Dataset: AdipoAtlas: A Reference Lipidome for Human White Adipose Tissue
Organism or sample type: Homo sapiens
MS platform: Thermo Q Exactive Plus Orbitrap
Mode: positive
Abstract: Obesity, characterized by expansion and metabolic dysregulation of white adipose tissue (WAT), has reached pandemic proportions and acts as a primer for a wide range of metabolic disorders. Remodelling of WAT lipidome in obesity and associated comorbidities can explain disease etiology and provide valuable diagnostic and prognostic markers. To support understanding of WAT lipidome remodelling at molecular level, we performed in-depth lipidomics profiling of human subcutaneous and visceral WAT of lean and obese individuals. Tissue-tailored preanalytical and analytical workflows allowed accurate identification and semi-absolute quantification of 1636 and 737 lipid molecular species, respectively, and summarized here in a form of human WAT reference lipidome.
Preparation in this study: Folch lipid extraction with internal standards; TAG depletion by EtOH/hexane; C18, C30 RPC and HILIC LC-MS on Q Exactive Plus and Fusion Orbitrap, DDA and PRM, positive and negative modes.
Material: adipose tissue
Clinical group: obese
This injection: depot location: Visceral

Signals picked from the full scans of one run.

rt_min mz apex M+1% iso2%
1.18 205.084 9.9e5 - -
1.18 153.091 9.5e5 - -
1.18 225.149 9.1e5 - -
1.18 190.134 5.9e5 - -
1.18 213.112 5.5e5 - -
1.18 213.160 5.4e5 - -
1.18 384.082 5.3e5 - -
1.18 123.117 5.3e5 - -
1.18 223.133 5.0e5 - -
1.19 391.011 2.0e6 17 48
1.19 209.154 1.3e6 16 -
1.19 185.117 1.3e6 - -
1.19 125.096 6.7e5 - -
1.19 278.148 6.1e5 - -
1.19 207.138 5.7e5 - -
1.19 240.113 4.9e5 - -
1.20 109.102 1.3e6 - -
1.21 227.164 2.5e6 - -
1.21 127.112 6.8e5 - -
1.21 199.133 5.3e5 - -
1.21 224.118 5.1e5 - -
1.21 169.122 8.0e5 - -
1.22 214.085 6.6e5 - -
1.23 179.064 5.1e6 11 -
1.23 167.118 2.6e6 - -
1.23 255.211 1.7e6 18 63
1.24 225.160 9.7e5 - -
1.24 238.178 8.9e5 - -
1.24 211.097 7.1e5 - -
1.24 309.227 7.0e5 - -
1.24 264.232 5.0e5 - -
1.25 200.165 6.9e5 - -
1.25 257.128 6.3e5 - -
1.26 183.102 3.6e6 - -
1.26 139.112 6.8e5 - -
1.26 259.144 5.8e5 - -
1.26 193.134 5.0e5 - -
1.27 211.054 3.1e6 11 -
1.27 291.236 2.1e6 17 -
1.27 121.065 1.0e6 - -
1.27 149.060 1.1e6 - -
1.27 181.134 1.1e6 - -
1.27 195.138 7.0e5 - -
1.27 213.149 6.1e5 - -
1.27 232.154 5.4e5 - -
1.27 198.149 5.0e5 - -
1.28 208.163 5.3e6 4 -
1.28 216.196 3.2e6 13 -
1.28 200.128 2.1e6 - -
1.28 187.065 1.4e6 - -
1.28 187.087 9.9e5 - -
1.28 227.128 8.6e5 16 -
1.28 121.101 6.0e5 - -
1.29 133.086 1.5e6 - -
1.29 145.122 1.0e6 - -
1.30 219.174 1.6e6 - -
1.30 666.038 5.5e5 90 -
1.31 326.085 2.0e6 22 31
1.33 244.191 4.6e6 16 -
1.33 226.180 4.5e6 15 -
1.33 171.149 1.3e6 - -
1.33 247.051 5.0e5 - -
1.34 266.173 1.4e6 - -
1.35 151.112 7.6e5 - -
1.35 206.079 7.3e5 - -
1.35 306.243 6.7e5 - -
1.35 214.084 6.3e5 - -
1.35 214.095 5.8e5 - -
1.36 179.027 1.3e6 - -
1.36 205.075 6.5e5 - -
1.36 197.154 6.4e5 - -
1.36 377.216 6.3e5 - -
1.38 206.076 6.9e5 17 -
1.38 214.085 5.6e5 - -
1.38 261.067 5.1e5 - -
1.39 164.040 2.0e6 9 5
1.40 471.073 1.7e6 22 48
1.40 267.001 1.2e6 12 47
1.40 342.033 5.4e5 - -
1.41 239.085 5.6e6 12 -
1.41 236.162 1.6e6 - -
1.41 310.026 8.7e5 17 -
1.41 277.128 6.8e5 - -
1.41 205.085 5.5e5 - -
1.42 195.149 2.7e6 13 -
1.42 376.175 5.4e5 23 -
1.44 166.086 7.0e5 - -
1.45 201.102 1.9e6 - -
1.45 246.243 6.0e5 - -
1.46 197.038 2.3e6 9 -
1.47 441.788 1.1e6 52 -
1.47 391.231 5.0e5 25 -
1.48 251.162 6.2e5 - -
1.49 163.075 1.8e6 - -
1.49 227.118 1.1e6 - -
1.52 149.023 1.9e6 - -
1.52 239.128 1.6e6 - -
1.53 261.110 7.0e5 - -
1.55 158.027 5.8e6 - -
1.55 175.148 1.0e6 - -
